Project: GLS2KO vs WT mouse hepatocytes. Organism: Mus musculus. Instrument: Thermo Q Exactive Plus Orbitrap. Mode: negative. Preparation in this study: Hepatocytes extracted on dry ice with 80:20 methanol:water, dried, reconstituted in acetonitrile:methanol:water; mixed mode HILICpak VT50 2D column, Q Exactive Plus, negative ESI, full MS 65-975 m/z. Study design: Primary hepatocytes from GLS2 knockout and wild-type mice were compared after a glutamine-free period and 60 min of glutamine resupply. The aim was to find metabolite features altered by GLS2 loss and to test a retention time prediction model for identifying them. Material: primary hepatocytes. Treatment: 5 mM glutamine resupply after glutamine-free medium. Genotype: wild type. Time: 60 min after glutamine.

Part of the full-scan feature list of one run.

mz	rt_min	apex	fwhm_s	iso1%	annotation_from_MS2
75.0088	44.54	2.2e6	243	-
316.7395	48.36	6.4e5	19	-
293.1761	48.39	7.8e5	8	16
119.0351	48.40	4.3e5	14	4	C4H7O4-
207.1392	48.40	3.4e5	8	12
75.0088	48.42	5.1e6	18	2
174.0772	48.42	1.4e6	18	7	C7H12NO4-
102.0561	48.42	5.9e5	13	4
89.0245	48.42	4.8e5	108	3
171.0664	48.43	4.8e5	11	7	C8H11O4-
126.9050	48.46	4.2e7	12	-
182.9887	48.46	5.2e5	11	3	C3HF6O2-
252.1003	48.46	4.8e5	6	12
98.9491	48.54	4.1e6	10	-
100.9461	48.54	1.3e6	10	-
194.0823	48.56	1.9e6	5	11
75.0088	48.60	4.5e6	33	-
563.5550	48.60	4.6e5	13	3
85.0044	48.60	4.2e5	60	2
193.0871	48.62	6.5e5	5	9	C11H13O3-
276.7993	48.63	1.4e6	29	-
138.0196	48.71	4.0e5	8	-
127.0511	48.76	4.0e5	3	-
126.7585	48.76	3.4e5	3	-
371.9333	48.85	5.7e6	37	-
270.8122	48.85	3.5e5	34	-
144.9647	48.89	3.1e6	4	-
301.9897	48.89	5.7e5	28	6
248.8433	48.89	4.2e5	28	-
356.8971	48.89	4.2e5	20	-
372.9366	48.89	3.5e5	33	-
127.0508	48.92	3.7e5	9	-
126.9050	48.98	5.4e7	47	-
380.7145	48.98	1.5e6	44	-
100.9461	49.10	6.6e6	19	-
325.1846	49.10	8.4e5	8	15
168.9894	49.13	4.9e5	6	2
126.7588	49.13	3.7e5	10	-
327.9068	49.15	8.8e6	25	-
341.9226	49.15	3.3e6	25	5
355.9382	49.15	5.6e5	24	7
75.0088	49.16	2.3e6	26	-
311.1688	49.16	1.3e6	6	16	C17H27O3S-
148.9525	49.16	9.6e5	6	-
343.9772	49.19	9.5e5	33	-
254.8174	49.19	3.9e5	28	-
328.9101	49.19	3.4e5	25	-
112.9856	49.23	6.1e5	16	2
297.1532	49.23	5.4e5	6	15
299.9508	49.32	3.7e6	13	4
313.9665	49.32	1.3e6	12	6
98.8485	49.40	1.4e6	4	-
99.0494	49.40	1.3e6	3	-
100.8423	49.40	4.5e5	4	-
101.0494	49.40	4.3e5	3	-
102.9502	49.43	5.4e5	9	-
82.9542	49.43	4.3e5	5	-
98.9491	49.45	1.9e8	9	0
271.9945	49.45	1.2e7	9	4
286.0103	49.45	5.3e6	9	6
300.0260	49.45	2.2e6	7	6
275.9887	49.45	1.2e6	9	6
290.0044	49.45	5.7e5	8	6
373.9904	49.50	9.5e5	17	8
316.0211	49.52	1.4e6	19	-
99.0495	49.52	5.7e5	8	-
313.9664	49.53	1.4e6	9	5
318.0182	49.53	8.0e5	19	-
220.8874	49.53	6.3e5	13	-
222.8845	49.53	4.5e5	11	-
112.9856	49.54	5.9e5	6	-
299.9507	49.56	3.8e6	10	4
343.9772	49.61	9.3e5	10	6
112.9857	49.61	6.6e5	10	2
248.8433	49.64	3.6e5	16	-
126.7586	49.66	4.5e5	4	-
127.0511	49.67	6.8e5	14	-
126.7595	49.70	3.7e5	5	-
126.7586	49.73	7.0e5	10	-
126.7596	49.88	4.3e5	6	-
127.0508	49.92	6.5e5	7	-
126.7588	49.93	9.6e5	4	-
127.0516	50.00	7.6e5	5	-
360.7150	50.00	6.5e5	11	-
362.7147	50.00	6.3e5	10	-
126.7596	50.00	5.6e5	4	-
127.0510	50.03	5.1e5	7	-
126.7590	50.11	1.2e6	4	-
127.0509	50.14	1.1e6	4	-
127.0516	50.16	4.7e5	3	-
126.7596	50.16	3.5e5	3	-
85.0044	50.22	3.7e5	14	-
126.7592	50.33	6.3e5	3	-
126.7587	50.37	1.9e6	9	-
127.0510	50.37	1.9e6	4	-
126.7589	50.46	2.7e6	2	-
127.0506	50.46	2.0e6	2	-
127.0511	50.50	2.4e6	3	-
126.9516	50.50	3.5e5	7	-
126.7587	50.53	2.2e6	4	-
